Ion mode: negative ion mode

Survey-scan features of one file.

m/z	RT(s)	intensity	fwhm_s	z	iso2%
219.884	1084	2.6e1	4	-	-
533.729	1084	2.2e1	6	-	-
876.510	1084	2.0e1	2	-	-
700.661	1084	1.3e1	5	-	-
724.582	1084	2.0e1	4	-	-
460.742	1084	1.3e1	4	-	-
118.947	1084	1.0e1	4	-	-
540.693	1085	1.8e1	8	-	-
610.648	1085	1.4e1	5	-	-
543.720	1085	2.0e1	6	-	-
652.640	1085	1.7e1	3	-	-
437.734	1085	1.6e1	7	-	-
147.945	1085	1.0e1	5	-	-
436.739	1086	1.8e1	4	-	-
264.880	1086	1.4e1	4	-	-
363.804	1086	2.3e1	6	-	-
146.884	1086	2.1e1	4	-	-
636.645	1086	2.1e1	6	-	-
586.716	1086	1.8e1	5	-	-
611.719	1087	2.4e1	3	-	-
105.941	1087	1.4e1	10	-	-
175.882	1087	1.4e1	7	-	-
219.876	1087	1.7e1	5	-	-
336.805	1088	2.8e1	6	-	-
497.715	1088	1.8e1	3	-	-
171.878	1088	1.3e1	7	-	-
817.570	1088	1.3e1	4	-	-
710.587	1088	1.2e1	7	-	-
521.722	1088	2.2e1	7	-	-
574.681	1088	1.7e1	6	-	-
576.693	1088	1.7e1	5	-	-
539.743	1088	1.4e1	4	-	-
726.616	1088	1.2e1	4	-	-
723.623	1088	5.1e0	3	-	-
541.731	1089	4.9e1	5	-	-
658.633	1089	2.2e1	4	-	-
332.795	1089	1.6e1	7	-	-
574.696	1089	1.4e1	4	-	-
567.727	1089	1.1e1	4	-	-
152.900	1089	3.6e1	9	-	-
100.939	1089	1.7e1	6	-	-
183.021	1089	1.5e1	7	-	-
260.866	1089	1.5e1	3	-	-
142.943	1089	9.1e0	5	-	-
206.986	1089	8.7e0	4	-	-
387.803	1089	8.3e0	5	-	-
144.947	1090	1.9e1	3	-	-
459.738	1090	1.7e1	8	-	-
150.912	1090	1.2e1	4	-	-
336.864	1090	4.3e1	7	-	-
605.666	1090	2.0e1	7	-	-
305.871	1090	1.8e1	4	-	-
375.803	1090	1.8e1	7	-	-
235.936	1090	9.1e0	6	-	-
841.525	1090	6.1e0	4	-	-
118.946	1090	6.1e0	5	-	-
308.867	1091	1.2e1	5	-	-
722.596	1091	1.2e1	3	-	-
772.585	1091	8.1e0	3	-	-
659.599	1091	9.1e0	4	-	-
656.707	1092	1.4e1	6	-	-
294.841	1092	1.4e1	3	-	-
531.699	1092	1.1e1	7	-	-
178.981	1092	9.9e0	5	-	-
217.864	1092	6.4e1	11	-	-
261.884	1092	1.7e1	5	-	-
130.892	1092	1.5e1	8	-	-
162.989	1092	1.2e1	4	-	-
388.816	1092	8.1e0	4	-	-
527.721	1092	7.1e0	5	-	-
687.650	1093	1.4e1	7	-	-
190.882	1094	1.4e1	4	-	-
599.727	1094	1.4e1	4	-	-
540.700	1094	1.1e1	5	-	-
165.909	1094	9.1e0	5	-	-
206.923	1094	5.2e0	4	-	-
218.870	1094	4.1e1	6	-	-
101.945	1095	1.0e1	5	-	-
722.595	1095	9.1e0	5	-	-
145.932	1095	2.9e1	5	-	-
469.786	1095	2.6e1	4	-	-
420.805	1095	1.9e1	4	-	-
162.899	1095	1.2e1	5	-	-
264.874	1095	1.1e1	4	-	-
601.655	1095	1.0e1	2	-	-
156.896	1095	1.0e1	7	-	-
726.578	1095	8.1e0	5	-	-
763.597	1096	7.1e0	3	-	-
307.859	1096	5.5e1	5	-	-
457.775	1096	1.2e1	5	-	-
703.651	1097	1.2e1	5	-	-
164.900	1097	1.1e1	3	-	-
387.811	1097	6.1e0	4	-	-
804.570	1097	5.7e0	5	-	-
152.897	1097	2.7e1	3	-	-
576.683	1097	1.1e1	3	-	-
118.955	1097	7.1e0	6	-	-
440.831	1097	6.8e0	5	-	-
364.803	1098	2.4e1	4	-	-
640.643	1098	7.1e0	3	-	-
505.719	1098	6.0e0	4	-	-
274.816	1098	4.9e0	4	-	-
178.984	1099	9.1e0	4	-	-
146.889	1099	9.1e0	6	-	-
389.801	1099	8.1e0	5	-	-
426.753	1099	1.0e1	3	-	-
215.870	1099	1.0e1	6	-	-
521.727	1099	8.1e0	5	-	-
453.791	1100	2.6e1	3	-	-
334.794	1100	2.4e1	6	-	-
103.925	1100	1.9e1	9	-	-
260.874	1100	1.3e1	6	-	-
165.915	1100	9.1e0	5	-	-
105.938	1101	9.6e0	6	-	-
118.998	1101	9.0e0	3	-	-
290.810	1101	1.3e1	4	-	-
395.840	1101	8.1e0	3	-	-
537.711	1102	6.1e0	4	-	-
336.798	1102	9.7e0	4	-	-
340.843	1102	6.1e0	4	-	-
137.012	1103	4.9e1	40	-	-
263.870	1103	4.7e1	8	-	-
320.817	1103	8.1e0	4	-	-
145.894	1103	5.1e0	4	-	-
162.985	1103	1.4e1	3	-	-
100.937	1103	1.0e1	11	-	-
188.940	1103	1.0e1	5	-	-
363.801	1103	9.1e0	4	-	-
560.693	1103	5.1e0	4	-	-
156.895	1104	9.4e0	2	-	-
115.927	1104	6.1e0	4	-	-
194.908	1104	6.1e0	5	-	-
174.879	1104	2.7e1	5	-	-
101.945	1104	1.2e1	8	-	-
206.925	1104	1.0e1	5	-	-
190.874	1104	9.1e0	5	-	-
671.639	1104	9.1e0	6	-	-
159.899	1105	1.2e1	3	-	-
699.640	1105	8.1e0	3	-	-
164.902	1105	8.1e0	4	-	-
375.798	1105	7.1e0	5	-	-
216.838	1106	5.1e0	5	-	-
416.798	1107	8.1e0	4	-	-
250.854	1107	7.1e0	4	-	-
146.886	1107	5.1e0	5	-	-
229.022	1108	6.0e0	4	-	-
128.931	1108	5.7e0	7	-	-
174.882	1108	2.2e1	3	-	-
364.807	1108	1.3e1	5	-	-
218.874	1109	2.6e1	4	-	-
290.802	1109	1.1e1	5	-	-
178.982	1109	1.0e1	3	-	-
190.932	1109	4.8e1	16	-	-
540.706	1109	6.1e0	4	-	-
137.012	1110	5.5e1	24	-	-
145.936	1110	2.3e1	4	-	-
162.989	1110	1.4e1	4	-	-
105.939	1110	1.2e1	6	-	-
134.990	1111	1.4e1	14	-	-
159.893	1111	8.5e0	4	-	-
253.845	1111	5.1e0	7	-	-
152.902	1112	2.2e1	12	-	-
161.901	1112	6.6e0	3	-	-
718.656	1112	6.1e0	6	-	-
159.900	1113	1.6e1	4	-	-
482.777	1113	6.1e0	2	-	-
570.717	1113	1.9e1	6	-	-
117.940	1113	8.1e0	7	-	-
174.958	1113	6.1e0	5	-	-
352.861	1114	2.2e1	7	-	-
537.708	1114	7.7e0	6	-	-
599.734	1114	5.5e0	6	-	-
263.873	1115	2.4e1	5	-	-
206.979	1115	2.1e1	26	-	-
161.906	1115	1.0e1	4	-	-
290.804	1115	8.8e0	4	-	-
216.873	1115	5.1e0	5	-	-
178.976	1115	7.1e0	4	-	-
116.934	1116	1.6e1	8	-	-
162.898	1116	1.9e1	5	-	-
364.818	1116	8.1e0	4	-	-
174.884	1117	1.9e1	5	-	-
178.984	1117	1.3e1	10	-	-
144.899	1117	8.1e0	3	-	-
496.731	1117	6.1e0	4	-	-
542.736	1117	6.1e0	4	-	-
307.861	1118	2.3e1	7	-	-
100.937	1118	7.1e0	6	-	-
174.880	1118	2.1e1	7	-	-
145.935	1119	1.2e1	5	-	-
158.898	1119	6.1e0	4	-	-
568.706	1119	5.1e0	5	-	-
263.870	1119	2.3e1	7	-	-
162.987	1120	1.7e1	4	-	-
469.794	1121	1.0e1	5	-	-
146.898	1121	6.1e0	3	-	-
132.873	1121	5.1e0	6	-	-
250.845	1121	5.1e0	4	-	-
206.980	1121	2.9e1	3	-	-
114.941	1121	5.1e0	2	-	-
